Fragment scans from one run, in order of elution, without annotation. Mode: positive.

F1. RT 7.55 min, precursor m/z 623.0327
168.0056|5.1
269.9372|5.0
287.9325|5.0
289.9392|6.6
290.9342|5.2
311.9474|5.3
329.9532|7.8
331.9552|13.5
332.9365|5.0
333.9487|5.6
351.9595|9.2
353.9485|5.4
354.9416|7.4
393.9712|24.7
413.9803|14.8
415.9676|14.9
455.9843|24.1
457.9854|8.6
475.9493|6.0
475.9924|22.2
477.9864|40.4
478.9728|6.5
539.8554|5.2
540.0043|100.0
541.0098|13.1
557.9293|5.5
558.0123|37.9
623.0306|85.8

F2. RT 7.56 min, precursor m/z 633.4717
125.0822|6.1
134.9977|10.3
176.0560|4.8
177.1588|6.9
226.9583|8.2
233.0392|6.6
235.1287|5.9
301.2130|12.3
302.1141|5.0
313.2006|9.0
331.2183|13.1
332.2193|8.4
335.2281|6.9
353.0216|5.0
353.1339|8.0
353.2256|100.0
354.1758|5.1
354.2365|21.7
377.2297|6.1
551.4248|5.3
631.4169|4.9
631.4642|10.4

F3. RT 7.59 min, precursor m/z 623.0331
125.9939|4.8
247.9320|5.0
269.9391|7.1
287.9463|7.7
289.9431|8.1
292.9190|5.4
309.9550|6.4
311.9551|4.9
331.9532|13.8
332.9435|4.8
333.9430|9.4
349.9583|6.2
351.9594|13.7
373.9693|4.8
391.9799|5.9
393.9723|18.4
395.9494|5.5
413.9742|11.7
415.9733|11.5
455.9839|21.7
457.9755|7.3
475.9978|18.4
477.9879|42.6
540.0031|83.5
541.0054|8.0
557.9512|4.9
558.0160|29.5
623.0331|100.0

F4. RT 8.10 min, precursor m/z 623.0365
125.9950|5.8
204.9792|7.6
267.9465|6.6
269.9344|10.8
287.9521|6.1
289.9390|11.7
291.9410|7.1
329.9533|7.5
331.9539|16.8
333.9546|5.9
351.9574|14.4
353.9534|8.1
393.9689|33.4
395.9678|9.1
413.9742|20.4
415.9372|7.3
415.9779|12.0
416.9550|7.5
455.9880|31.9
457.9915|8.2
475.9842|29.6
477.9903|48.2
478.9754|7.0
520.0056|6.5
540.0073|100.0
541.0117|16.8
558.0146|30.4
623.0286|90.5

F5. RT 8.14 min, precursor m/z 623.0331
274.9395|7.3
289.9456|10.3
289.9973|6.6
291.9354|6.7
331.9544|13.2
333.9287|7.0
351.9594|7.8
373.9671|6.8
393.9724|32.8
413.9693|12.2
415.9746|10.0
416.9556|5.7
455.9753|16.9
457.9953|5.7
475.9084|6.9
475.9911|21.6
477.9870|28.4
478.9779|7.9
496.0190|5.4
519.9980|5.7
539.8839|10.0
540.0071|93.2
541.0105|13.8
541.9999|6.1
557.9404|8.2
558.0172|42.0
602.0209|5.8
623.0309|100.0

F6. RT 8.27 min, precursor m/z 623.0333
216.9155|7.5
226.9495|5.7
248.9865|6.8
287.9506|6.0
291.9452|6.2
330.9527|5.8
331.9410|8.2
351.9634|7.2
352.9366|7.1
353.9620|13.7
371.9473|5.8
373.9610|6.0
393.9629|23.0
413.9113|5.7
413.9666|14.9
415.9611|10.9
416.9774|6.5
455.9811|29.1
475.9980|27.9
477.9864|47.5
478.9755|8.7
540.0083|100.0
541.0056|12.7
557.9526|6.7
558.0070|28.8
558.9955|5.4
620.4825|5.5
623.0358|81.4

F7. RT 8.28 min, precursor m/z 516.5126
128.9450|2.9
135.0067|3.4
159.1072|3.6
184.8870|4.7
206.8895|2.9
235.0584|3.1
253.8880|3.5
472.4832|3.5
516.5098|100.0

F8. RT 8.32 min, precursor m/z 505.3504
175.0243|6.4
184.8933|15.8
211.0396|6.9
211.0930|100.0
212.0994|7.3
218.0546|5.4
252.8817|8.9
502.3582|6.9
505.3487|13.2

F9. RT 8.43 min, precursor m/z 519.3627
225.1109|100.0
226.1147|17.5
516.4983|10.9
517.5130|10.3

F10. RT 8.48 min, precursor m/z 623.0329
134.0170|6.4
200.9568|7.6
226.9557|15.5
245.9394|6.6
269.9414|6.3
289.9384|6.1
290.9207|8.8
291.9364|9.5
307.2557|8.1
329.9560|6.3
331.9590|18.8
333.9446|7.2
339.2423|6.4
351.9612|7.0
353.9650|8.0
393.9698|25.1
413.9767|22.1
415.9655|13.0
455.9879|25.9
476.0002|17.6
477.8643|6.3
477.9810|48.9
478.9756|10.0
540.0101|100.0
540.9970|14.0
558.0165|32.8
619.5098|6.5
623.0315|66.6

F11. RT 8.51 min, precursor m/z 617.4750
195.0990|47.9
196.1015|4.2
235.1325|8.8
317.2080|5.4
335.2193|100.0
336.2177|11.5
337.2257|4.5
339.2523|8.8
617.4789|35.4

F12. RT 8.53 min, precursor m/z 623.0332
125.9933|10.9
269.9404|11.3
270.9252|6.6
289.9429|7.6
291.9393|10.2
292.9220|8.2
331.9509|20.7
332.9408|8.6
349.9629|6.9
351.9502|9.9
352.9454|7.2
373.9471|8.7
393.9522|16.7
411.9832|6.5
413.9789|14.0
415.9710|19.5
455.9888|20.3
457.9676|7.4
475.9322|7.8
475.9891|23.3
476.9966|6.4
477.9734|26.4
477.9978|33.8
539.9030|8.9
540.0110|100.0
541.0068|16.8
558.0160|46.3
623.0287|72.0

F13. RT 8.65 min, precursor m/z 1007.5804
126.0160|4.5
135.0027|6.6
200.9345|6.0
200.9535|11.0
209.0926|4.7
226.9472|11.9
270.9875|5.7
292.9024|5.5
336.9165|8.2
346.9169|5.2
362.9229|6.6
462.8891|7.3
528.8769|4.7
530.8613|7.2
598.8211|4.9
621.4891|4.7
752.5143|5.6
808.5710|4.6
811.6246|7.6
937.5712|5.9
939.3518|5.7
939.4036|9.5
939.4749|14.4
939.5967|100.0
940.4026|6.9
940.5990|72.9
941.6173|22.9
942.6263|8.4

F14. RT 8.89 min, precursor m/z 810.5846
124.9994|7.7
146.9802|68.7
147.9874|12.3
158.9583|11.4
184.0734|100.0
200.9594|25.0
206.8921|7.9
216.9236|33.1
218.9185|8.9
226.9546|16.1
336.9255|24.9
603.5358|7.8
605.5392|24.7
625.5107|7.8
626.4899|9.6
626.5248|8.1
626.6107|8.6
627.4475|7.8
627.5311|41.2
628.5380|12.7
749.4963|10.0
750.4852|9.3
750.5951|8.3
751.5048|10.2
751.5413|9.7
752.5336|9.2
808.5665|12.5
808.6265|8.3

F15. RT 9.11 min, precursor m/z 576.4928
135.0042|10.7
158.9634|5.6
175.0345|5.3
176.0552|5.8
200.9542|6.2
208.0658|5.5
211.0574|6.0
216.9196|15.2
234.9464|5.9
270.9875|5.3
319.2217|11.4
320.2247|5.3
576.4911|100.0

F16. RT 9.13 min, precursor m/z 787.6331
184.0744|73.2
185.0728|4.0
226.9461|4.2
405.3110|100.0
406.3141|22.0
407.3164|4.4
423.3250|23.1
424.3214|6.6

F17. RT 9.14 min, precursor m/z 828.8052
123.1090|6.8
135.0002|7.5
158.9623|29.3
184.0676|23.4
200.9547|20.2
216.8931|8.6
216.9192|39.3
218.9218|16.4
226.8969|6.2
226.9517|100.0
227.9641|6.1
232.9016|5.9
270.9472|7.2
294.9418|6.3
341.2068|12.7
343.2115|7.9
352.8226|6.7
352.8924|12.0
362.9243|12.2
378.9188|11.9
420.8774|6.6
430.9206|6.7
447.3313|6.9
526.2498|6.7
527.2508|6.0
576.4542|6.1
625.4775|13.6
825.4681|6.4

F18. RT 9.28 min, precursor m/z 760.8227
134.9972|7.2
158.9584|10.7
160.9925|5.3
164.9249|6.9
184.0741|51.3
185.0672|5.9
190.9074|7.6
200.9523|22.1
216.9212|40.9
217.9000|6.3
218.9237|13.5
226.9020|8.6
226.9504|100.0
284.9135|5.6
294.9579|7.6
323.2318|6.1
325.2021|6.1
343.2180|6.6
352.8935|15.0
354.8907|6.4
420.8592|5.6
421.2233|9.4
422.2098|5.3
430.9157|5.4
496.3170|6.6
497.2267|7.0
498.2580|7.1
625.4728|23.1

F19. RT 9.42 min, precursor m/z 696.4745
158.9659|10.8
200.9542|6.0
216.9252|9.5
218.9209|5.5
226.9519|16.9
560.5018|100.0
561.5081|50.6
562.5031|5.1

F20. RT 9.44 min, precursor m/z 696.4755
158.9532|5.0
200.9507|4.3
216.9205|11.0
226.9524|18.5
349.2068|4.1
560.4971|100.0
561.4199|4.0
561.5056|35.1
562.5037|8.3
569.3862|7.3

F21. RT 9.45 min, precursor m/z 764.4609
158.9656|82.9
164.9202|7.5
184.0755|17.8
185.0813|14.0
190.9155|5.0
200.9445|12.0
216.8899|6.5
216.9266|13.2
218.9142|6.9
222.8766|4.6
226.9514|100.0
270.9677|5.2
270.9911|8.1
284.9020|4.8
286.0511|5.5
420.8915|5.3
421.2378|9.0
422.8794|7.2
560.4728|11.2
561.5046|9.2

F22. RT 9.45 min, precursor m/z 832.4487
158.9331|4.8
158.9639|26.0
184.0545|4.0
184.0731|11.9
216.9207|12.7
218.9173|6.5
226.8832|5.0
226.9522|100.0
227.9597|7.7
560.5013|9.3
561.5001|5.3
569.3945|4.8

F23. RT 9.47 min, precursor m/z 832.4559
135.0055|5.9
158.9659|39.4
184.0855|5.3
200.9521|7.1
216.9233|11.7
217.9098|4.2
218.9195|10.4
226.9493|100.0
228.9576|5.3
232.8957|5.4
275.2025|5.6
286.9608|4.7
289.0019|4.2
294.9345|9.6
297.1760|7.5
299.1848|6.3
352.9053|9.8
362.9073|4.4
560.4379|4.5
560.4937|6.2
561.5025|6.3
612.4617|5.9
829.6438|5.0

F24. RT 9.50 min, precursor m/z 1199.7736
226.9548|1.3
411.2004|1.0
441.0669|1.1
1197.7416|6.2
1199.7770|100.0

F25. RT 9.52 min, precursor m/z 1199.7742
200.9608|1.6
226.9449|2.0
1032.2423|1.4
1197.7666|3.7
1199.7784|100.0

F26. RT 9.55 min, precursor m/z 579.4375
120.9923|5.7
158.9677|4.7
170.0059|4.9
241.0669|6.2
250.9209|5.3
297.1054|5.3
297.1782|79.4
298.1829|15.7
299.1520|5.0
299.1954|49.1
300.1975|9.4
301.2063|6.7
323.1782|8.1
325.1291|5.2
325.2120|50.9
326.1482|4.8
326.1763|5.7
326.2145|14.3
327.1189|10.0
327.2245|100.0
328.2048|10.9
344.8781|4.9
358.2092|5.5
385.3370|6.2
437.2046|5.0
540.3240|4.9

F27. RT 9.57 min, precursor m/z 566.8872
158.9647|37.5
172.0335|4.2
216.9239|4.5
226.9510|100.0
227.9561|6.4
264.2648|10.2
265.2713|4.8
294.9354|6.3
546.5280|4.4
563.5166|9.7
564.5176|8.4

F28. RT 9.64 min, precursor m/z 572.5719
159.9649|3.5
162.0372|6.0
176.0658|11.5
184.8896|4.4
200.9475|13.8
216.9222|7.1
226.9543|4.4
299.1210|6.4
437.1664|4.4
572.5720|100.0

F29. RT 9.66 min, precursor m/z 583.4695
106.9682|36.1
135.0003|57.8
158.9619|81.5
176.0637|63.9
218.9322|29.1
226.9502|53.7
244.9790|54.9
264.2703|38.5
278.2960|29.1
301.1770|71.7
301.2178|100.0
302.2244|39.4
304.2338|29.1
312.0332|51.7
336.9307|32.8
529.3755|41.8

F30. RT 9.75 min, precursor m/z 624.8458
158.9667|21.2
200.9460|4.7
216.9204|31.7
218.9197|12.3
226.9062|8.6
226.9491|52.2
352.9000|9.0
455.9854|4.1
475.9742|5.8
477.9871|11.0
478.9986|5.5
539.9772|9.2
540.0138|15.0
558.0260|7.9
621.9173|7.3
622.0302|100.0
623.0238|14.1

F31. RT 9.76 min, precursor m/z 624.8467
158.9630|33.8
200.9589|8.0
216.9223|45.6
218.9145|14.4
226.9505|45.8
248.9952|4.2
299.1881|6.1
331.9429|6.7
352.8805|4.5
393.9464|5.2
415.9634|6.8
421.2288|6.3
455.9484|5.3
475.9707|6.4
477.9880|15.8
540.0000|29.4
558.0169|5.7
621.8929|5.7
622.0294|100.0
623.0323|26.4

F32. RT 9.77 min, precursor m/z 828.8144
96.0869|4.8
158.9558|8.9
162.0491|4.3
200.9532|19.8
202.9970|4.7
216.9220|34.9
218.9163|9.9
226.9511|100.0
285.0128|4.7
285.9961|5.0
286.9106|6.4
294.9139|5.2
294.9412|12.8
297.2349|4.8
352.8921|22.9
354.8849|8.6
362.9181|10.6
420.8998|6.8
422.8808|6.8
430.9095|14.9
472.8980|4.9
488.8597|5.2
495.0462|4.2
555.4394|5.0

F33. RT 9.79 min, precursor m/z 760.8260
158.9652|25.2
184.0731|23.9
185.0788|6.7
200.9437|14.1
216.9244|49.9
218.9191|13.7
226.9513|100.0
270.9878|4.2
280.9997|6.9
284.9091|5.4
286.9070|6.1
287.9854|4.6
294.9367|5.5
297.9806|4.6
314.9960|4.2
352.8992|17.6
362.9255|12.8
420.8815|11.7
421.2343|8.1
616.8398|4.0
757.5820|5.0
758.5770|5.1

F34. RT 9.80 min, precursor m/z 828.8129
158.9700|11.9
184.0629|5.8
200.9539|4.1
216.9216|30.1
218.9160|7.4
226.9502|100.0
270.9782|6.5
294.9336|4.3
312.0547|4.4
352.8961|24.5
354.8862|6.4
362.9243|11.4
420.8261|6.5
420.8900|8.1
421.2118|5.8
421.8724|4.7
422.8781|7.6
430.8980|4.6
556.8700|4.8
757.4337|4.2

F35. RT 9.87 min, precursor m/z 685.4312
685.4315|100.0

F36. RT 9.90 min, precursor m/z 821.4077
157.0882|8.7
158.9685|4.8
216.9235|10.5
218.9131|5.7
226.9512|17.0
325.1986|6.8
421.2334|5.4
685.3129|10.8
685.4332|100.0
686.4454|49.0
687.3622|6.1
687.4315|10.4
726.4573|4.5

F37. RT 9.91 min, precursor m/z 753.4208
216.9283|10.4
218.9165|4.2
226.9478|6.0
304.2331|4.3
325.2129|6.9
341.2419|4.7
352.8909|4.4
420.8649|4.2
495.2666|5.4
607.3825|7.0
615.4852|7.0
685.3092|4.4
685.4369|100.0
686.3008|7.3
686.3434|6.5
686.4330|46.1
687.4329|12.3

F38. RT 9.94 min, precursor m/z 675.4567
200.9536|7.6
325.2114|100.0
326.2143|21.2
327.2246|76.2
328.2280|18.3

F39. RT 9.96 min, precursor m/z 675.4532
200.9506|7.8
325.2112|100.0
326.2185|11.8
327.2290|73.5
328.2292|9.1

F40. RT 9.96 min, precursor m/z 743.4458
200.9555|8.5
325.1357|5.9
325.2116|100.0
326.2145|22.9
327.2277|83.9
328.2321|17.4

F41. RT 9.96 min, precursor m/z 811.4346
200.9497|6.2
226.9507|7.1
270.9738|6.0
325.1492|10.9
325.2121|100.0
326.2131|26.6
327.2283|69.5
328.2277|17.1
329.2189|4.3
336.9283|4.1
607.4689|6.0

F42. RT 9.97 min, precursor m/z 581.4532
135.1063|4.5
200.9542|4.4
226.9555|10.5
262.9922|4.2
297.1861|6.6
301.2118|65.7
302.2200|7.1
303.1673|5.5
303.2297|19.6
325.1300|6.1
325.2087|100.0
326.2121|20.8
327.2210|5.8
533.3070|4.1

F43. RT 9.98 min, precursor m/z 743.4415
200.9477|9.4
226.9565|4.6
325.2102|100.0
326.2128|27.5
327.2242|80.1
328.2307|17.6
336.9232|7.1
607.4650|6.5

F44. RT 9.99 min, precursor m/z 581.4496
137.0060|6.6
158.9608|8.2
242.9484|6.2
244.9707|6.2
297.1821|8.4
301.1265|5.8
301.2080|95.1
302.1644|6.3
302.2107|22.1
303.2275|12.2
305.2437|7.4
325.2091|100.0
326.2098|36.4
326.2545|6.9
329.2437|5.7
415.3067|4.9
422.2473|5.1

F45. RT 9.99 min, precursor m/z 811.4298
146.9840|6.3
200.9536|8.4
226.9519|11.9
270.9786|8.6
325.1353|6.1
325.2089|100.0
326.2126|20.7
327.2238|60.5
328.2278|16.9
607.4724|7.0
608.4612|4.4

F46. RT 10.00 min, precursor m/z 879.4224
158.9603|9.0
200.9524|10.6
216.9015|4.5
216.9252|6.9
226.9582|12.9
270.9758|9.2
325.1097|4.8
325.2107|100.0
326.2149|26.0
327.2273|88.2
328.2303|15.4
336.9293|8.1
393.2001|4.2
404.8962|6.2
430.8990|4.5
461.1772|4.8
472.8853|4.4
607.3975|4.8
607.4621|11.3
608.4764|6.8
629.4448|5.6
675.4352|4.4
743.4183|5.5

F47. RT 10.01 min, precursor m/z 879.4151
135.0049|4.2
158.9654|7.6
200.9548|11.6
216.9221|6.3
226.9461|12.9
243.9323|4.1
270.9803|9.5
325.1178|4.3
325.2100|100.0
326.2098|26.1
327.2249|57.3
328.2226|21.0
329.2307|5.3
336.9253|11.1
362.9207|4.4
393.1881|4.6
410.8405|4.1
607.4537|11.8
608.4744|9.9
743.4290|4.7

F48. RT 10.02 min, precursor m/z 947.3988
158.9634|10.9
200.9457|15.3
216.9120|7.5
226.9117|10.6
226.9283|11.6
226.9506|23.2
270.9873|6.3
294.9268|5.7
324.1459|5.8
325.2096|100.0
326.2060|21.2
327.2245|60.5
328.2315|16.2
336.9180|9.5
404.9089|11.0
409.0991|5.5
464.2105|6.2
472.8862|10.0
474.9133|5.3
540.9001|10.4
607.4639|34.9
608.4228|7.3
608.4669|9.2
676.4457|5.7
743.4341|16.6
744.4290|9.7
810.6050|5.9
945.7201|7.0

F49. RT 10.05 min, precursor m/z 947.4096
132.9858|6.8
135.0046|9.1
158.9636|23.2
175.0389|6.9
200.9552|12.8
216.9216|9.4
226.9532|26.5
270.9760|16.1
323.1895|7.3
325.0990|7.1
325.2032|100.0
326.2216|15.1
327.2242|72.9
328.2146|19.2
336.9219|26.5
362.9235|9.6
406.9404|6.5
410.8555|7.6
430.8982|10.2
472.8946|9.0
474.9534|10.7
516.0839|6.1
540.9077|5.9
556.8699|7.1
607.4661|32.5
608.4932|7.8
743.3676|6.9
743.4435|12.4

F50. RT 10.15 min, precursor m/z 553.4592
158.9651|16.3
211.0071|5.3
216.8941|7.3
216.9219|6.1
226.9499|14.9
273.2094|8.2
275.1956|7.0
284.8643|4.8
329.2506|4.9
553.4604|100.0

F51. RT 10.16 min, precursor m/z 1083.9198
200.9508|4.2
226.9498|8.6
270.9796|5.3
336.9442|4.9
553.4571|100.0
554.3337|4.2
554.3938|8.9
554.4641|47.1
555.4581|10.2

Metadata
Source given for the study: animalia
Mass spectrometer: maXis
Preparation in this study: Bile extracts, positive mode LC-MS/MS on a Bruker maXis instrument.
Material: bile
Method: positive mode LC-MS/MS, maXis
Project: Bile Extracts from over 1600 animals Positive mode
